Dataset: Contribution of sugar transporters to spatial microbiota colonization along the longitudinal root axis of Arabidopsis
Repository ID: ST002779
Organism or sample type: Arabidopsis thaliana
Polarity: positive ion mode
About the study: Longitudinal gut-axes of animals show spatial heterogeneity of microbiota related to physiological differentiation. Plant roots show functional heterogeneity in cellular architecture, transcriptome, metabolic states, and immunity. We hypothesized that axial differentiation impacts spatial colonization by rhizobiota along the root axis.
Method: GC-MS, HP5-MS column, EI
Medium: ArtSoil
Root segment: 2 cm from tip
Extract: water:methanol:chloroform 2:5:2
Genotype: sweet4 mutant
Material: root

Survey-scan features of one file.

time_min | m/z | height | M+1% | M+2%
5.10 | 163.0 | 3.2e4 | 17 | 14
5.11 | 176.1 | 7.5e4 | 19 | 12
5.11 | 146.1 | 5.3e4 | - | -
5.13 | 171.1 | 4.5e5 | 17 | 9
5.13 | 186.1 | 2.9e4 | 20 | 10
5.13 | 151.0 | 2.0e5 | 15 | 8
5.13 | 258.0 | 4.9e4 | 20 | 9
5.13 | 204.1 | 4.5e4 | 19 | 8
5.13 | 131.0 | 4.4e4 | - | -
5.13 | 66.1 | 2.9e4 | - | -
5.32 | 229.1 | 4.5e4 | 14 | -
5.32 | 103.1 | 3.8e4 | - | -
5.32 | 143.0 | 3.0e4 | 9 | 6
5.32 | 140.0 | 2.2e4 | 7 | -
5.32 | 184.0 | 2.2e5 | 11 | 4
5.32 | 214.0 | 1.1e5 | 13 | -
5.35 | 73.1 | 4.4e5 | 10 | 19
5.35 | 200.1 | 4.0e5 | 12 | 4
5.35 | 89.0 | 5.1e4 | - | -
5.35 | 108.0 | 4.9e4 | 11 | -
5.35 | 199.0 | 3.7e4 | - | -
5.35 | 88.0 | 3.3e4 | - | -
5.35 | 80.0 | 3.0e4 | - | -
5.35 | 81.0 | 2.0e4 | 6 | 12
5.37 | 103.0 | 3.4e4 | - | -
5.37 | 66.0 | 2.2e4 | - | -
5.37 | 191.1 | 5.3e4 | 18 | 9
5.39 | 281.0 | 7.1e4 | 30 | 19
5.40 | 221.1 | 1.1e5 | 25 | 12
5.40 | 263.1 | 2.9e4 | 27 | -
5.46 | 132.1 | 2.8e4 | - | -
5.50 | 71.1 | 2.6e4 | - | -
5.50 | 85.1 | 2.0e4 | - | -
5.56 | 113.0 | 3.6e4 | 12 | -
5.74 | 71.1 | 3.2e4 | - | -
5.80 | 102.1 | 3.6e4 | - | -
5.86 | 131.1 | 5.8e4 | 15 | -
5.93 | 152.0 | 2.0e5 | 14 | 4
5.93 | 166.0 | 2.9e4 | - | -
5.93 | 167.1 | 2.6e4 | 17 | 5
5.96 | 207.0 | 1.4e5 | 21 | 12
5.96 | 295.1 | 4.3e4 | 31 | 19
6.13 | 71.1 | 4.3e4 | - | -
6.13 | 85.1 | 3.8e4 | 10 | -
6.16 | 207.0 | 2.1e5 | 20 | 13
6.16 | 295.1 | 5.8e4 | 31 | 19
6.17 | 199.0 | 6.0e4 | 12 | 5
6.21 | 117.1 | 1.4e5 | 14 | 6
6.21 | 190.1 | 4.2e4 | - | -
6.21 | 191.1 | 4.2e4 | - | -
6.30 | 173.1 | 2.9e4 | 14 | 6
6.61 | 201.1 | 5.4e4 | 19 | 6
6.62 | 71.1 | 2.6e4 | - | -
6.67 | 187.1 | 3.7e4 | 17 | 5
6.67 | 103.0 | 2.8e4 | 13 | 17
6.68 | 116.1 | 3.7e5 | 12 | 5
6.68 | 73.1 | 1.4e5 | 10 | -
6.69 | 190.1 | 2.0e4 | - | -
6.86 | 102.1 | 7.6e4 | - | -
6.87 | 169.1 | 4.6e4 | 12 | 2
6.87 | 154.1 | 4.2e4 | - | -
6.87 | 83.1 | 3.8e4 | 11 | -
6.87 | 97.1 | 3.6e4 | 12 | 6
6.87 | 87.1 | 1.9e4 | - | -
6.91 | 281.0 | 3.0e4 | 29 | 20
6.94 | 169.1 | 4.1e4 | 12 | -
6.94 | 154.1 | 4.0e4 | 10 | -
6.94 | 83.1 | 3.9e4 | - | -
6.94 | 97.1 | 3.6e4 | 13 | -
6.94 | 87.1 | 2.0e4 | - | -
6.99 | 84.1 | 7.4e4 | 9 | -
6.99 | 265.1 | 5.8e4 | 18 | 7
6.99 | 226.1 | 4.1e4 | 14 | 5
6.99 | 183.1 | 3.7e4 | - | -
6.99 | 142.1 | 2.0e4 | - | -
6.99 | 211.1 | 1.9e4 | - | -
7.07 | 152.0 | 6.9e4 | 14 | 5
7.07 | 167.0 | 2.4e4 | 16 | -
7.12 | 147.1 | 3.4e6 | 18 | 8
7.12 | 73.1 | 1.9e6 | 10 | 10
7.12 | 133.0 | 1.1e6 | 17 | 8
7.12 | 220.1 | 8.9e5 | 19 | 9
7.12 | 235.1 | 8.7e5 | 20 | 9
7.12 | 146.1 | 4.8e5 | - | -
7.12 | 160.0 | 2.9e5 | 16 | 26
7.12 | 86.0 | 2.6e5 | 14 | 15
7.12 | 72.1 | 2.1e5 | - | -
7.12 | 131.0 | 2.0e5 | - | -
7.12 | 100.0 | 2.0e5 | 12 | 22
7.12 | 89.0 | 1.9e5 | 9 | 6
7.12 | 103.0 | 1.6e5 | 13 | 15
7.12 | 205.1 | 1.5e5 | 19 | 10
7.12 | 190.1 | 1.4e5 | 18 | 9
7.12 | 174.0 | 9.7e4 | - | -
7.12 | 117.0 | 7.1e4 | - | -
7.12 | 132.0 | 7.0e4 | - | -
7.12 | 119.0 | 6.3e4 | 15 | 7
7.12 | 163.0 | 5.9e4 | 20 | 9
7.12 | 70.0 | 4.9e4 | - | -
7.12 | 130.1 | 4.3e4 | - | -
7.12 | 115.0 | 3.4e4 | - | -
7.12 | 66.0 | 3.0e4 | - | -
7.12 | 118.0 | 2.6e4 | - | -
7.12 | 116.0 | 2.3e4 | - | -
7.12 | 175.0 | 2.2e4 | - | -
7.12 | 61.0 | 1.9e4 | 7 | -
7.12 | 144.0 | 1.8e4 | - | -
7.15 | 355.1 | 2.8e4 | 33 | 23
7.15 | 267.0 | 2.4e4 | 25 | 15
7.15 | 155.0 | 4.8e4 | 15 | 10
7.27 | 86.1 | 1.9e4 | - | -
7.46 | 180.1 | 5.9e4 | 17 | 5
7.46 | 165.0 | 1.9e4 | 18 | 6
7.52 | 281.0 | 1.2e5 | 28 | 17
7.52 | 369.1 | 4.6e4 | 38 | 22
7.56 | 241.0 | 1.1e5 | 16 | 9
7.67 | 132.1 | 4.0e5 | 12 | -
7.67 | 73.1 | 2.6e5 | 11 | -
7.67 | 89.0 | 5.0e4 | 10 | -
7.69 | 211.0 | 2.2e4 | 16 | 9
7.73 | 71.1 | 9.4e4 | - | -
7.73 | 85.1 | 6.5e4 | 8 | -
7.73 | 70.1 | 2.2e4 | - | -
7.92 | 228.1 | 2.3e5 | 13 | 4
7.92 | 73.1 | 1.6e5 | 9 | -
7.92 | 184.0 | 1.1e5 | 11 | 4
7.92 | 134.0 | 7.5e4 | 12 | 21
7.92 | 110.0 | 5.8e4 | 4 | -
7.96 | 281.0 | 1.9e4 | 30 | 21
7.99 | 144.1 | 8.9e4 | 14 | 6
7.99 | 218.1 | 2.0e4 | 26 | 11
8.10 | 211.0 | 2.4e4 | 17 | 9
8.16 | 281.0 | 5.8e4 | 28 | 18
8.16 | 369.1 | 1.9e4 | - | -
8.18 | 147.1 | 2.8e5 | 16 | 8
8.18 | 189.1 | 1.3e5 | 18 | 9
8.18 | 171.1 | 1.1e5 | 18 | 16
8.18 | 99.0 | 2.5e4 | - | -
8.27 | 73.1 | 9.8e4 | 10 | -
8.27 | 180.1 | 2.4e4 | 17 | 6
8.28 | 117.1 | 4.9e4 | 14 | 12
8.28 | 116.1 | 2.2e4 | - | -
8.28 | 131.1 | 6.3e4 | 13 | -
8.32 | 179.0 | 4.2e4 | - | -
8.32 | 135.1 | 2.2e4 | 17 | 10
8.32 | 105.0 | 2.2e4 | - | -
8.33 | 110.0 | 4.8e4 | 5 | 4
8.33 | 336.0 | 3.2e4 | 21 | 10
8.42 | 175.1 | 4.1e5 | 14 | 1
8.42 | 190.2 | 7.3e4 | 17 | 2
8.44 | 132.1 | 1.9e4 | - | -
8.45 | 85.1 | 2.0e4 | 14 | -
8.46 | 117.0 | 2.0e4 | - | -
8.46 | 201.1 | 3.1e4 | 17 | 6
8.50 | 131.1 | 2.7e4 | - | -
8.52 | 84.1 | 6.1e4 | - | -
8.57 | 174.1 | 2.6e5 | 19 | 8
8.57 | 73.1 | 7.1e4 | 10 | -
8.57 | 100.0 | 2.8e4 | 12 | 10
8.57 | 86.0 | 2.4e4 | - | -
8.62 | 158.1 | 3.1e4 | 17 | 5
8.64 | 71.1 | 3.6e4 | - | -
8.64 | 85.1 | 2.8e4 | 10 | -
8.65 | 218.1 | 3.2e4 | - | -
8.65 | 299.1 | 8.4e6 | - | -
8.66 | 147.1 | 5.2e5 | 16 | 11
8.66 | 205.1 | 2.0e5 | 24 | -
8.66 | 117.0 | 8.1e4 | 17 | -
8.66 | 103.0 | 6.7e4 | - | -
8.66 | 177.0 | 5.8e4 | - | -
8.66 | 132.1 | 3.0e4 | - | -
8.66 | 166.9 | 2.6e4 | 13 | 13
8.66 | 300.1 | 3.8e6 | - | -
8.66 | 314.1 | 3.0e6 | 26 | 14
8.66 | 301.1 | 2.2e6 | 18 | 5
8.66 | 73.1 | 1.8e6 | 9 | 7
8.66 | 283.1 | 9.0e5 | 24 | 15
8.66 | 207.0 | 7.4e5 | 21 | 17
8.66 | 133.0 | 5.5e5 | 17 | -
8.66 | 193.0 | 5.2e5 | 19 | 22
8.66 | 191.0 | 4.1e5 | 21 | -
8.66 | 211.0 | 3.7e5 | 15 | 9
8.66 | 225.0 | 3.4e5 | 18 | -
8.66 | 135.0 | 1.9e5 | 13 | -
8.66 | 131.0 | 1.5e5 | - | -
8.66 | 189.0 | 1.3e5 | 23 | -
8.66 | 269.0 | 1.1e5 | 22 | 13
8.66 | 227.0 | 1.1e5 | 15 | 8
8.66 | 151.0 | 1.1e5 | 11 | 13
8.66 | 221.1 | 1.0e5 | 25 | 20
8.66 | 115.0 | 8.0e4 | - | -
8.66 | 180.9 | 7.5e4 | 13 | 22
8.66 | 119.0 | 7.3e4 | - | -
8.66 | 137.0 | 6.0e4 | 11 | 10
8.66 | 179.0 | 5.8e4 | 23 | -
8.66 | 121.0 | 4.9e4 | 12 | 29
8.66 | 165.0 | 4.8e4 | 18 | -
8.66 | 253.0 | 4.7e4 | 22 | -
8.66 | 267.0 | 4.6e4 | 25 | -
8.66 | 255.0 | 4.0e4 | 22 | 12
